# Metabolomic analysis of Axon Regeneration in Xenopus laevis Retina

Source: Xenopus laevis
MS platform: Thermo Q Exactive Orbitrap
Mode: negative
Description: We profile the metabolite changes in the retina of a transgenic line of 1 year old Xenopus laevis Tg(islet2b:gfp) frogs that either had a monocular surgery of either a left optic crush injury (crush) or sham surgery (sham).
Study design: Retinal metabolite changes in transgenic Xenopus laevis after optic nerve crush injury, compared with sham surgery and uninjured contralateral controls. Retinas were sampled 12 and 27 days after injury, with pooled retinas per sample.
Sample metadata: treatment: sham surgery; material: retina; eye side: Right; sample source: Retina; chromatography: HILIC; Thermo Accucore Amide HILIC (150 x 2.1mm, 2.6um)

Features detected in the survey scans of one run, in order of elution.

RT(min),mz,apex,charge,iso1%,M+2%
1.08,216.8767,5.8e4,-,-,-
1.08,176.8167,4.8e4,-,-,-
1.08,191.8546,4.3e4,-,-,-
1.08,313.7366,1.7e4,-,-,-
1.08,182.8099,7.6e3,-,-,-
1.08,244.0285,7.2e3,-,-,-
1.09,186.8970,7.2e3,-,-,-
1.13,224.8266,2.6e4,-,-,-
1.13,488.0749,7.7e3,-,-,-
1.16,186.0450,1.8e4,-,-,-
1.16,212.8841,1.7e4,-,-,-
1.18,178.8798,1.7e5,1,3,-
1.18,191.8546,1.6e5,-,-,-
1.18,230.7662,1.2e5,-,-,-
1.18,234.7614,1.1e5,-,-,-
1.18,176.8167,4.9e4,-,-,-
1.18,107.9927,3.7e4,-,-,-
1.18,134.8614,3.4e4,-,-,-
1.18,135.9700,3.4e4,-,-,-
1.18,105.9593,2.6e4,-,-,-
1.18,315.7344,2.0e4,-,-,-
1.18,186.8635,2.0e4,-,-,-
1.18,362.2375,1.6e4,-,-,-
1.18,317.7321,7.1e3,-,-,-
1.18,155.8765,5.8e3,-,-,-
1.18,278.7117,4.7e3,-,-,-
1.20,360.2218,9.8e3,1,21,-
1.20,195.8048,6.3e3,-,-,-
1.20,198.0403,6.0e3,-,-,-
1.20,145.8612,4.3e3,-,-,-
1.22,255.7708,8.4e4,-,-,-
1.22,186.0014,5.9e4,-,-,-
1.22,257.7681,4.6e4,-,-,-
1.22,188.8941,2.0e4,-,-,-
1.22,259.7661,1.3e4,-,-,-
1.22,195.9050,1.2e4,-,-,-
1.22,173.0842,1.2e4,-,-,-
1.22,434.2374,1.0e4,-,-,-
1.22,187.8649,8.8e3,-,-,-
1.22,718.3490,7.6e3,-,-,-
1.22,276.7792,6.4e3,-,-,-
1.22,278.7772,5.7e3,-,-,-
1.22,136.8646,5.6e3,-,-,-
1.22,233.8903,5.6e3,-,-,-
1.22,172.0822,5.0e3,-,-,-
1.23,159.8686,1.2e5,-,-,-
1.23,186.8971,7.4e4,-,-,-
1.23,107.9927,2.6e4,-,-,-
1.23,186.8636,2.3e4,1,18,35
1.23,288.0878,8.1e3,-,-,-
1.23,233.8083,6.3e3,-,-,-
1.25,185.8651,1.1e5,-,-,-
1.25,193.8151,9.8e4,-,-,-
1.25,226.9783,7.8e4,1,4,-
1.25,159.8779,5.4e4,-,-,-
1.25,198.8080,4.7e4,-,-,-
1.25,161.8750,3.8e4,-,-,-
1.25,143.8642,3.0e4,-,-,-
1.25,190.8580,3.0e4,-,-,-
1.25,200.8050,2.3e4,-,-,-
1.25,170.8833,1.2e4,-,-,-
1.25,197.8025,1.2e4,-,-,-
1.25,236.0048,1.1e4,-,-,-
1.25,218.8810,9.0e3,-,-,-
1.25,490.0721,8.0e3,-,-,-
1.25,124.9830,6.3e3,-,-,-
1.25,124.8900,5.8e3,-,-,-
1.25,359.1101,5.6e3,-,-,-
1.25,163.8720,5.6e3,-,-,-
1.27,68.9944,8.9e4,-,-,-
1.27,191.0000,4.8e4,-,-,-
1.27,138.0046,2.3e4,-,-,-
1.27,110.9746,2.2e4,-,-,-
1.27,309.1017,1.5e4,-,-,-
1.27,214.8740,1.3e4,-,-,-
1.27,388.2532,1.3e4,-,-,-
1.27,498.2802,1.1e4,-,-,-
1.27,484.2645,8.3e3,-,-,-
1.27,191.8618,7.4e3,-,-,-
1.27,165.0185,7.1e3,-,-,-
1.27,231.8104,6.1e3,-,-,-
1.27,410.2375,5.0e3,-,-,-
1.30,178.8798,1.8e5,-,-,-
1.30,212.8844,1.5e5,-,-,-
1.30,240.9020,1.3e5,1,5,11
1.30,186.8971,1.2e5,1,2,27
1.30,159.8687,1.1e5,-,-,-
1.30,138.8592,1.1e5,-,-,-
1.30,190.9280,8.8e4,-,-,-
1.30,239.9036,8.6e4,-,-,-
1.30,224.9086,7.2e4,-,-,-
1.30,213.8828,6.8e4,1,21,106
1.30,146.9651,4.5e4,-,-,-
1.30,168.8863,4.3e4,-,-,-
1.30,213.9163,3.3e4,-,-,-
1.30,207.9183,3.1e4,-,-,-
1.30,195.9055,2.8e4,-,-,-
1.30,159.8860,2.6e4,-,-,-
1.30,129.9748,2.6e4,-,-,-
1.30,122.8930,2.3e4,-,-,-
1.30,243.9030,2.2e4,-,-,-
1.30,210.8670,2.0e4,-,-,-
1.30,237.8863,1.6e4,-,-,-
1.30,223.9117,1.6e4,-,-,-
1.30,209.9487,1.3e4,-,-,-
1.30,244.8972,1.1e4,-,-,-
1.30,226.9090,9.4e3,-,-,-
1.30,201.8213,7.8e3,-,-,-
1.30,184.9018,7.5e3,-,-,-
1.30,149.9119,6.6e3,-,-,-
1.30,238.7565,6.3e3,-,-,-
1.30,242.8875,6.1e3,-,-,-
1.30,163.9280,5.4e3,-,-,-
1.30,189.8700,4.9e3,-,-,-
1.32,186.0014,8.1e4,1,7,-
1.32,173.0844,3.3e4,-,-,-
1.32,112.9824,3.2e4,-,-,-
1.32,146.9378,2.3e4,-,-,-
1.32,248.8025,1.7e4,-,-,-
1.32,172.0832,1.5e4,-,-,-
1.32,292.8965,1.3e4,-,-,-
1.32,196.8925,1.1e4,-,-,-
1.32,249.8081,9.5e3,-,-,-
1.32,286.0727,9.2e3,-,-,-
1.32,288.0881,8.9e3,-,-,-
1.32,286.0895,6.8e3,-,-,-
1.32,199.8231,6.3e3,-,-,-
1.32,275.9063,5.7e3,-,-,-
1.32,216.8717,5.6e3,-,-,-
1.32,195.8940,5.3e3,-,-,-
1.32,249.8920,4.9e3,-,-,-
1.32,512.2955,4.8e3,-,-,-
1.32,789.5073,4.2e3,-,-,-
1.32,167.0047,4.2e3,-,-,-
1.32,87.7249,4.1e3,-,-,-
1.36,196.8109,3.3e4,-,-,-
1.36,137.0082,1.7e4,-,-,-
1.36,206.9213,1.1e4,-,-,-
1.36,197.9627,1.0e4,-,-,-
1.36,192.9284,9.8e3,-,-,-
1.36,242.9030,6.4e3,-,-,-
1.36,199.7994,5.2e3,-,-,-
1.36,215.8839,4.9e3,-,-,-
1.37,158.9903,2.3e5,-,-,-
1.37,222.8296,1.6e5,-,-,-
1.37,224.8267,1.4e5,-,-,-
1.37,245.8948,1.1e5,-,-,-
1.37,191.8546,1.1e5,-,-,-
1.37,193.8150,9.7e4,-,-,-
1.37,138.8592,9.3e4,-,-,-
1.37,107.9927,7.9e4,-,-,-
1.37,253.7727,7.1e4,-,-,-
1.37,197.8894,6.2e4,-,-,-
1.37,189.9310,4.0e4,-,-,-
1.37,249.8489,3.2e4,-,-,-
1.37,242.8994,3.1e4,-,-,-
1.37,129.9748,2.9e4,-,-,-
1.37,251.8460,2.5e4,-,-,-
1.37,128.9586,1.9e4,-,-,-
1.37,199.8864,1.8e4,-,-,-
1.37,214.8747,1.5e4,-,-,-
1.37,247.8925,1.4e4,-,-,-
1.37,234.8556,7.3e3,-,-,-
1.37,156.0557,6.8e3,-,-,-
1.37,103.9187,6.8e3,-,-,-
1.37,215.8682,6.3e3,-,-,-
1.37,163.8813,5.1e3,-,-,-
1.37,112.9721,4.2e3,-,-,-
1.39,195.8054,7.7e3,-,-,-
1.39,228.8209,7.1e3,-,-,-
1.41,186.1031,5.2e4,-,-,-
1.41,198.8079,4.6e4,1,13,-
1.41,200.1189,4.4e4,-,-,-
1.41,177.8441,6.4e3,-,-,-
1.44,107.9927,4.3e4,-,-,-
1.46,186.0014,4.3e4,-,-,-
1.48,186.1032,8.8e4,-,-,-
1.48,196.8109,3.8e4,-,-,-
1.48,144.9909,2.5e4,-,-,-
1.48,105.9593,1.8e4,-,-,-
1.48,172.0841,9.6e3,-,-,-
1.50,191.8546,1.6e5,1,4,-
1.50,224.8267,1.6e5,-,-,-
1.50,224.8033,1.5e5,-,-,-
1.50,113.9878,1.1e5,-,-,-
1.50,185.8651,1.1e5,-,-,-
1.50,139.0010,9.0e4,-,-,-
1.50,226.8238,5.7e4,-,-,-
1.50,253.7728,5.6e4,-,-,-
1.50,198.8079,4.4e4,-,-,-
1.50,207.9184,3.9e4,-,-,-
1.50,138.0046,2.7e4,-,-,-
1.50,214.8922,2.4e4,-,-,-
1.50,146.9378,2.3e4,-,-,-
1.50,248.9606,2.1e4,-,-,-
1.50,186.8636,1.9e4,-,-,-
1.50,128.9586,1.9e4,-,-,-
1.50,258.9162,1.4e4,-,-,-
1.50,156.0558,1.4e4,-,-,-
1.50,134.8605,1.4e4,-,-,-
